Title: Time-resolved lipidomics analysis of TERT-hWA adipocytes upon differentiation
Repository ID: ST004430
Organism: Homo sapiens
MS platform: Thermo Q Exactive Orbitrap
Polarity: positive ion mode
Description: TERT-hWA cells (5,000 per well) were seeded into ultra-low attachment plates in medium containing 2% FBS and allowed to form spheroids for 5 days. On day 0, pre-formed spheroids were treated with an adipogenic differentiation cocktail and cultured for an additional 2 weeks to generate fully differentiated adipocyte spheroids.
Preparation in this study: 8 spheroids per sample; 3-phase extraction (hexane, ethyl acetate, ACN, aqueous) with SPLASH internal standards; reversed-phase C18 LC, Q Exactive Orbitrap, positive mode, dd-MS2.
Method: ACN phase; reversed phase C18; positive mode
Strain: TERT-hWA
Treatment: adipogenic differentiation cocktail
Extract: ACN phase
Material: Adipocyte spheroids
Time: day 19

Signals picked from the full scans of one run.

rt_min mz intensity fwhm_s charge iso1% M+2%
19.43 300.1138 5.1e4 69 - - -
19.47 828.8110 1.5e5 805 - - -
19.47 874.7862 7.2e4 13 - - -
19.47 338.2323 4.9e4 19 - - -
19.47 1042.8007 4.4e4 19 - - -
19.47 283.9734 4.4e4 24 - - -
19.47 289.1775 4.1e4 19 - - -
19.52 393.2884 7.6e4 48 - - -
19.56 378.9009 9.7e4 901 - - -
19.56 964.7863 8.0e4 771 - - -
19.56 462.1473 7.8e4 173 - - -
19.56 321.2056 5.0e4 35 - - -
19.56 563.8223 4.6e4 64 - - -
19.61 1032.7739 5.6e4 271 - - -
19.65 700.6285 1.3e5 22 - - -
19.65 316.1755 5.9e4 537 - - -
19.65 288.2255 4.6e4 69 - - -
19.70 705.5834 1.5e5 22 1 46 -
19.70 898.7905 1.2e5 24 1 65 -
19.70 903.7416 9.6e4 13 - - -
19.70 285.2428 6.1e4 96 - - -
19.70 319.2846 5.5e4 99 - - -
19.70 538.1645 5.2e4 197 - - -
19.70 563.3715 4.4e4 24 - - -
19.70 557.8641 4.1e4 19 - - -
19.74 906.8271 1.1e5 744 - - -
19.74 328.2485 4.4e4 30 - - -
19.74 845.8015 4.2e4 30 - - -
19.79 872.7713 1.3e5 32 1 56 -
19.79 315.1499 5.1e4 80 - - -
19.79 351.1784 5.1e4 24 - - -
19.79 489.8769 5.0e4 53 - - -
19.79 289.1414 4.9e4 59 - - -
19.79 375.2145 4.7e4 69 - - -
19.79 555.1770 4.5e4 27 - - -
19.83 768.7088 1.8e5 16 1 53 -
19.83 773.6641 1.7e5 16 1 53 -
19.83 838.8396 1.5e5 840 - - -
19.83 877.7269 1.4e5 32 1 60 -
19.83 830.8088 5.8e4 467 - - -
19.83 381.3410 4.7e4 35 - - -
19.83 463.1314 4.4e4 72 - - -
19.88 332.9160 5.8e4 659 - - -
19.88 409.2722 5.5e4 341 - - -
19.88 304.2124 5.1e4 56 - - -
19.92 389.3465 5.3e4 112 - - -
19.92 322.2955 4.7e4 13 - - -
19.97 353.1575 5.4e4 93 - - -
19.97 448.3508 4.7e4 53 - - -
20.01 750.5591 4.1e4 13 - - -
20.05 305.1723 4.4e4 21 - - -
20.05 441.2106 4.2e4 32 - - -
20.10 834.7565 6.6e4 19 - - -
20.10 470.8127 5.4e4 32 - - -
20.14 341.2669 4.5e4 35 - - -
20.19 285.1694 4.8e4 69 - - -
20.19 438.3490 4.6e4 45 - - -
20.19 833.2421 4.4e4 43 - - -
20.23 635.8803 5.6e4 453 - - -
20.23 301.1632 5.0e4 32 - - -
20.28 513.3718 6.1e4 51 - - -
20.28 845.8001 4.6e4 19 - - -
20.32 750.7948 1.0e5 899 - - -
20.32 321.2405 5.1e4 59 - - -
20.32 346.0322 5.1e4 11 - - -
20.32 913.7883 5.0e4 32 - - -
20.32 604.7905 4.5e4 24 - - -
20.32 267.2320 4.4e4 13 - - -
20.32 601.4725 4.3e4 40 - - -
20.32 341.0936 4.0e4 19 - - -
20.36 375.2143 4.4e4 27 - - -
20.36 803.5445 4.3e4 16 - - -
20.36 672.5263 4.3e4 37 - - -
20.36 328.2483 4.2e4 24 - - -
20.41 895.7167 9.5e4 13 - - -
20.41 719.8551 7.9e4 874 - - -
20.41 881.7491 6.1e4 29 - - -
20.45 349.2373 4.6e4 32 - - -
20.45 252.2174 4.5e4 43 - - -
20.45 283.9732 4.2e4 16 - - -
20.45 263.1635 3.9e4 19 - - -
20.50 271.2272 5.5e4 469 - - -
20.50 556.9442 5.2e4 48 - - -
20.50 457.3502 5.1e4 27 - - -
20.50 273.1390 4.8e4 37 - - -
20.50 628.1940 4.8e4 37 - - -
20.50 368.4254 3.8e4 16 - - -
20.54 261.1313 5.9e4 253 - - -
20.54 954.7565 5.0e4 99 - - -
20.54 555.1774 4.9e4 74 - - -
20.54 344.0351 4.8e4 48 - - -
20.59 900.8028 1.9e5 21 1 81 -
20.59 905.7575 1.8e5 19 1 62 -
20.59 499.9056 9.0e4 915 - - -
20.59 402.3583 5.1e4 122 - - -
20.59 495.8346 5.1e4 27 - - -
20.59 399.2002 5.0e4 88 - - -
20.59 326.2543 4.8e4 69 - - -
20.59 536.8036 4.8e4 168 - - -
20.59 300.1138 4.1e4 32 - - -
20.63 310.2007 5.5e4 72 - - -
20.63 320.2436 5.3e4 277 - - -
20.67 389.3463 4.9e4 19 - - -
20.72 295.1899 4.5e4 43 - - -
20.72 283.1754 4.5e4 19 - - -
20.76 625.8493 5.3e4 64 - - -
20.76 351.1783 5.1e4 32 - - -
20.76 300.2537 4.5e4 37 - - -
20.76 384.3476 4.4e4 35 - - -
20.76 638.6566 4.2e4 13 - - -
20.81 851.7855 1.5e5 27 - - -
20.81 286.2743 4.5e4 29 - - -
20.85 896.7988 1.0e5 861 - - -
20.85 735.5396 9.4e4 13 1 58 -
20.85 730.5846 5.6e4 11 - - -
20.85 470.8127 5.5e4 32 - - -
20.85 326.2542 5.3e4 21 - - -
20.85 263.0819 4.8e4 37 - - -
20.85 305.1722 4.3e4 19 - - -
20.85 448.3511 4.3e4 27 - - -
20.85 613.1835 4.2e4 21 - - -
20.90 558.8579 1.6e5 904 - - -
20.98 817.6696 1.2e5 16 - - -
20.98 363.9303 1.1e5 820 - - -
20.98 820.7788 5.8e4 250 - - -
20.98 288.2255 4.4e4 24 - - -
21.03 626.8455 1.2e5 909 - - -
21.03 341.2669 5.3e4 37 - - -
21.03 272.2588 5.3e4 795 - - -
21.03 285.9649 5.1e4 32 - - -
21.07 253.1050 4.8e4 37 - - -
21.07 328.2485 4.7e4 35 - - -
21.07 628.1941 4.3e4 24 - - -
21.07 562.5208 4.3e4 24 - - -
21.12 304.2123 5.3e4 29 - - -
21.12 300.1810 5.1e4 194 - - -
21.12 693.8372 5.0e4 19 - - -
21.12 709.5162 4.9e4 35 - - -
21.12 368.2922 4.3e4 19 - - -
21.16 490.8702 1.9e5 917 - - -
21.16 352.2337 5.6e4 261 - - -
21.16 409.2721 4.9e4 53 - - -
21.16 557.8638 4.8e4 29 - - -
21.21 310.9133 6.0e4 840 - - -
21.21 344.0351 4.5e4 64 - - -
21.25 682.8072 1.3e5 874 - - -
21.25 279.1210 5.6e4 157 - - -
21.25 672.5263 4.5e4 53 - - -
21.29 694.8333 9.5e4 896 - - -
21.29 855.8295 5.8e4 19 - - -
21.29 289.1777 5.0e4 24 - - -
21.34 651.8677 1.1e5 877 - - -
21.34 446.8885 1.0e5 867 - - -
21.34 355.2820 7.3e4 263 - - -
21.34 295.9428 5.3e4 510 - - -
21.43 974.8152 6.2e4 739 - - -
21.43 845.8010 5.2e4 32 - - -
21.43 375.2142 4.8e4 32 - - -
21.43 279.1935 4.5e4 19 - - -
21.47 305.1724 4.8e4 21 - - -
21.47 385.2927 4.6e4 21 - - -
21.47 441.2108 4.6e4 35 - - -
21.52 439.8724 5.8e4 165 - - -
21.52 346.0321 5.3e4 35 - - -
21.52 286.2744 5.3e4 42 - - -
21.52 300.1139 4.9e4 101 - - -
21.52 431.2380 4.8e4 37 - - -
21.52 336.2384 4.7e4 19 - - -
21.52 538.1455 4.6e4 27 - - -
21.52 601.4724 4.3e4 53 - - -
21.56 810.7536 7.1e4 61 - - -
21.56 276.2619 4.9e4 27 - - -
21.56 371.8851 4.2e4 29 - - -
21.60 886.7691 6.3e4 781 - - -
21.60 263.0820 5.0e4 24 - - -
21.60 349.2374 4.7e4 21 - - -
21.60 274.1886 4.6e4 56 - - -
21.60 341.0939 4.3e4 24 - - -
21.65 897.7319 1.9e5 19 1 67 -
21.65 762.8211 8.6e4 834 - - -
21.69 257.1747 4.2e4 21 - - -
21.74 337.1626 5.2e4 149 - - -
21.74 326.2543 5.1e4 24 - - -
21.82 787.8422 6.2e4 754 - - -
21.82 268.1993 4.2e4 27 - - -
21.87 329.2303 6.2e4 627 - - -
21.87 327.3820 5.5e4 228 - - -
21.87 344.1860 5.1e4 24 - - -
21.87 380.2285 4.6e4 16 - - -
21.87 457.3503 4.3e4 16 - - -
21.87 253.1051 4.2e4 24 - - -
21.87 432.9189 4.1e4 32 - - -
21.91 261.1313 6.0e4 314 - - -
21.91 319.2847 5.3e4 88 - - -
21.91 400.2974 4.5e4 19 - - -
21.91 830.8092 4.4e4 13 - - -
21.96 252.2173 4.9e4 16 - - -
21.96 635.8804 4.8e4 48 - - -
21.96 344.2069 4.7e4 24 - - -
22.00 297.2792 4.4e4 27 - - -
